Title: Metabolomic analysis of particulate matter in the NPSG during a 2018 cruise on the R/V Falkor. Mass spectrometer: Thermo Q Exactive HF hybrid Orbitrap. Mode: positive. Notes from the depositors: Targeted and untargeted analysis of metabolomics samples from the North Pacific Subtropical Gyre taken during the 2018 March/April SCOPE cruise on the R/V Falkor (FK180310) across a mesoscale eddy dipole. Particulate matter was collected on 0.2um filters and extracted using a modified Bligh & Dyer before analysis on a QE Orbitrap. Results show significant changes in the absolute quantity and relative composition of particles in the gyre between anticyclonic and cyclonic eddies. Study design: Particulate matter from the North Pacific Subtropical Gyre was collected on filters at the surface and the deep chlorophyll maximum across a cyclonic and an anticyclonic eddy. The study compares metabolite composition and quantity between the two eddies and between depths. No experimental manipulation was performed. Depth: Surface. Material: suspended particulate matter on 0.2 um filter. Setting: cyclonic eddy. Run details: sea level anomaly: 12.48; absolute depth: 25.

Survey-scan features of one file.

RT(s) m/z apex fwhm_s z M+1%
810 357.191 3.8e4 10 - -
811 90.526 8.8e4 31 - -
811 113.071 6.2e4 9 - -
811 311.185 6.0e4 42 - -
811 229.107 5.5e4 29 - -
811 140.082 5.3e4 9 - -
811 130.159 4.9e4 8 - -
811 251.128 4.9e4 9 - -
812 211.133 2.2e5 498 - -
812 276.196 2.1e5 577 - -
812 285.170 8.1e4 267 - -
812 168.102 6.0e4 47 - -
812 258.134 5.8e4 14 - -
813 261.005 1.0e5 37 - -
813 211.097 7.7e4 73 - -
813 199.133 5.8e4 18 - -
813 149.060 4.5e4 186 - -
813 147.117 4.4e4 4 - -
814 195.959 1.2e5 45 - -
814 181.086 1.2e5 369 - -
814 167.071 8.6e4 39 - -
814 241.107 6.3e4 128 - -
814 299.149 6.0e4 32 - -
814 228.131 5.6e4 45 - -
814 196.133 5.4e4 17 - -
814 143.011 4.7e4 10 - -
814 155.107 2.0e5 512 - -
814 322.934 1.2e5 46 - -
814 257.139 1.0e5 120 - -
814 400.912 7.6e4 50 - -
814 104.082 6.4e4 198 - -
815 141.091 2.1e5 508 - -
815 260.988 1.7e5 59 - -
815 237.149 7.6e4 139 - -
815 225.149 5.5e4 59 - -
815 320.170 5.5e4 8 - -
815 364.197 5.0e4 13 - -
816 161.096 6.4e4 54 - -
816 207.073 6.0e4 16 - -
816 141.001 4.4e4 8 - -
